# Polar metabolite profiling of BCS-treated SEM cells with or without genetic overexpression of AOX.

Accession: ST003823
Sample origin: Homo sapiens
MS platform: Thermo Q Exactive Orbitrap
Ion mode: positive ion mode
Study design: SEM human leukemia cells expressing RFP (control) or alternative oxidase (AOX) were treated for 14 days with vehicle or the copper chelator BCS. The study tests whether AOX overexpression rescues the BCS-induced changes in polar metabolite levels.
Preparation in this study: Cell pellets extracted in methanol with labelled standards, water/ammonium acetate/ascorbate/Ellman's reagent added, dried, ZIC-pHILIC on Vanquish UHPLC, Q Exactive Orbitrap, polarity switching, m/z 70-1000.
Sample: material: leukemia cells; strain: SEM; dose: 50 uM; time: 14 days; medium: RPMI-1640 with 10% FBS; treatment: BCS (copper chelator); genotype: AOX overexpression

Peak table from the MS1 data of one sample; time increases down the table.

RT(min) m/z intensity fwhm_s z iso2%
18.64 682.656 5.0e4 22 - -
18.64 254.864 4.4e4 23 - -
18.64 600.678 4.2e4 16 - -
18.64 760.629 3.9e4 19 - -
18.64 636.633 3.8e4 12 - -
18.64 198.898 3.4e4 11 - -
18.64 820.570 3.1e4 12 - -
18.67 314.786 5.0e5 14 - -
18.67 232.841 2.6e5 14 - -
18.67 276.830 2.3e5 14 - -
18.67 376.786 1.4e5 14 - -
18.67 436.723 1.2e5 20 - -
18.67 414.742 1.1e5 17 - -
18.67 138.919 8.5e4 22 - -
18.67 360.812 7.9e4 23 - -
18.67 660.678 7.3e4 19 - -
18.67 372.750 6.9e4 19 - -
18.67 452.697 6.6e4 12 - -
18.67 622.721 6.4e4 19 - -
18.67 176.867 6.1e4 12 - -
18.67 172.919 5.9e4 22 - -
18.67 576.697 5.7e4 16 - -
18.67 676.648 5.6e4 12 - -
18.67 574.634 5.0e4 16 - -
18.67 638.695 4.9e4 14 - -
18.67 478.740 3.6e4 14 - -
18.67 552.656 3.6e4 12 - -
18.67 700.630 3.5e4 12 - -
18.67 338.830 3.5e4 12 - -
18.67 127.111 3.3e4 97 - -
18.67 127.075 3.2e4 104 - -
18.67 277.094 3.2e4 23 - -
18.67 457.270 3.1e4 31 - -
18.67 736.589 3.1e4 11 - -
18.67 231.158 3.1e4 97 - -
18.69 370.752 1.6e5 14 - -
18.69 560.722 8.0e4 20 - -
18.69 558.660 6.8e4 22 - -
18.69 598.679 6.1e4 19 - -
18.69 698.631 5.7e4 11 - -
18.69 438.721 5.7e4 16 - -
18.69 798.587 5.3e4 11 - -
18.69 416.740 5.2e4 14 - -
18.69 514.698 4.4e4 14 - -
18.69 562.721 4.3e4 19 - -
18.69 800.586 4.0e4 12 - -
18.69 219.174 4.0e4 101 - -
18.69 538.680 3.4e4 14 - -
18.72 476.742 7.9e4 12 - -
18.72 720.614 4.0e4 19 - -
18.72 784.611 3.8e4 16 - -
18.72 576.633 3.6e4 14 - -
18.72 614.650 3.2e4 12 - -
18.75 101.071 3.6e4 100 - -
18.77 146.925 2.6e5 6 - -
18.82 160.181 6.4e4 65 - -
18.82 109.101 3.6e4 95 - -
18.82 186.149 3.5e4 101 - -
18.85 287.221 5.8e4 106 - -
18.85 133.101 3.6e4 97 - -
18.88 343.143 3.6e4 31 - -
18.90 129.138 3.5e5 116 - -
18.93 428.794 3.6e4 16 - -
18.95 266.865 2.4e5 19 - -
18.95 388.802 9.0e4 13 - -
18.95 233.174 6.0e4 109 - -
18.95 268.863 4.1e4 14 - -
18.95 510.740 3.5e4 11 - -
18.95 324.828 3.4e4 16 - -
18.95 350.846 3.2e4 19 - -
18.95 166.086 3.1e4 91 - -
18.98 234.869 3.3e4 16 - -
19.03 250.891 2.1e5 25 - -
19.03 306.857 1.5e5 16 - -
19.03 184.920 1.5e5 27 - -
19.03 372.828 6.7e4 16 - -
19.03 202.917 4.1e4 30 - -
19.03 478.792 3.3e4 19 - -
19.03 494.766 3.1e4 13 - -
19.06 312.899 5.8e4 31 - -
19.06 412.820 3.2e4 19 - -
19.14 290.883 1.6e5 17 - -
19.14 356.854 6.8e4 17 - -
19.14 241.154 5.1e4 103 - -
19.14 396.846 4.3e4 17 - -
19.14 611.178 3.6e4 101 - -
19.14 462.818 3.5e4 13 - -
19.14 159.113 3.3e4 100 - -
19.16 218.895 4.1e4 45 - -
19.21 378.872 4.9e4 58 - -
19.21 256.175 3.6e4 97 - -
19.27 390.876 5.1e4 59 - -
19.29 173.117 3.9e4 97 - -
19.29 172.116 3.5e4 103 - -
19.32 173.081 1.4e5 106 - -
19.32 168.123 7.3e4 110 - -
19.32 112.039 3.2e4 97 - -
19.37 226.936 4.1e4 55 - -
19.40 171.102 5.1e4 97 - -
19.42 399.248 1.1e5 116 - -
19.42 179.990 3.5e4 63 - -
19.45 104.070 1.0e5 106 - -
19.45 363.170 6.3e4 106 - -
19.45 212.164 3.3e4 80 - -
19.45 180.964 3.1e4 58 - -
19.48 155.990 3.7e4 61 - -
19.48 244.932 3.4e4 52 - -
19.50 192.138 8.3e4 112 - -
19.50 155.106 8.3e4 115 - -
19.50 536.165 8.3e4 113 - -
19.50 362.896 4.7e4 53 - -
19.50 157.122 3.4e4 101 - -
19.50 201.112 3.1e4 97 - -
19.53 279.092 4.2e4 107 - -
19.53 174.112 3.3e4 95 - -
19.55 239.148 1.2e5 120 - -
19.55 161.050 1.1e5 75 - -
19.55 309.226 9.1e4 109 - -
19.55 197.117 3.1e4 97 - -
19.58 170.117 4.3e4 101 - -
19.58 276.195 3.2e4 92 - -
19.61 172.096 4.4e4 107 - -
19.63 234.917 2.2e5 38 - -
19.63 274.910 1.5e5 8 - -
19.63 168.946 1.2e5 55 - -
19.63 340.880 6.4e4 11 - -
19.66 79.021 5.7e4 107 - -
19.68 139.018 9.2e4 73 - -
19.68 142.122 4.1e4 100 - -
19.68 200.164 3.1e4 97 - -
19.71 74.060 8.7e4 119 - -
19.71 157.086 4.4e4 95 - -
19.71 82.014 3.7e4 78 - -
19.71 102.013 3.2e4 75 - -
19.71 436.340 3.1e4 72 - -
19.74 123.040 1.9e5 81 - -
19.74 374.901 1.7e5 50 - -
19.74 438.839 5.0e4 56 - -
19.74 196.126 3.6e4 103 - -
19.74 152.070 3.3e4 100 - -
19.74 352.919 3.3e4 39 - -
19.76 378.898 3.9e4 47 - -
19.76 346.980 3.1e4 28 - -
19.79 218.948 6.5e4 56 - -
19.79 169.086 6.0e4 107 - -
19.79 219.982 4.8e4 55 - -
19.79 422.863 3.9e4 53 - -
19.79 221.138 3.8e4 103 - -
19.81 226.180 1.3e5 104 - -
19.81 172.133 1.2e5 113 - -
19.81 190.107 5.5e4 103 - -
19.81 180.044 5.2e4 72 - -
19.81 188.128 3.7e4 103 - -
19.81 180.159 3.6e4 97 - -
19.84 375.935 5.8e4 48 - -
19.84 221.016 4.7e4 58 - -
19.84 144.065 4.0e4 101 - -
19.84 256.983 3.8e4 48 - -
19.84 257.967 3.6e4 55 - -
19.89 164.067 1.4e5 80 - -
19.89 244.190 1.0e5 101 - -
19.89 198.001 9.1e4 58 - -
19.89 184.181 8.1e4 109 - -
19.92 239.139 2.2e5 94 1 -
19.92 143.039 2.1e5 80 - -
19.92 296.925 1.4e5 53 - -
19.92 97.991 7.7e4 80 - -
19.92 186.944 7.5e4 53 - -
19.92 202.922 6.8e4 53 - -
19.92 119.039 6.6e4 73 - -
19.92 250.987 6.0e4 107 - -
19.92 274.944 5.9e4 44 - -
19.92 136.950 3.8e4 56 - -
19.92 136.105 3.8e4 97 - -
19.92 141.051 3.7e4 95 - -
19.92 215.164 3.1e4 83 - -
19.94 140.971 6.1e4 61 - -
19.94 138.055 4.6e4 104 - -
19.94 393.945 3.3e4 45 - -
19.94 271.226 3.3e4 81 - -
19.97 174.001 5.3e4 48 - -
19.97 452.879 4.9e4 42 - -
19.97 187.096 3.8e4 97 - -
28.13 1001.785 3.1e4 5 1 -
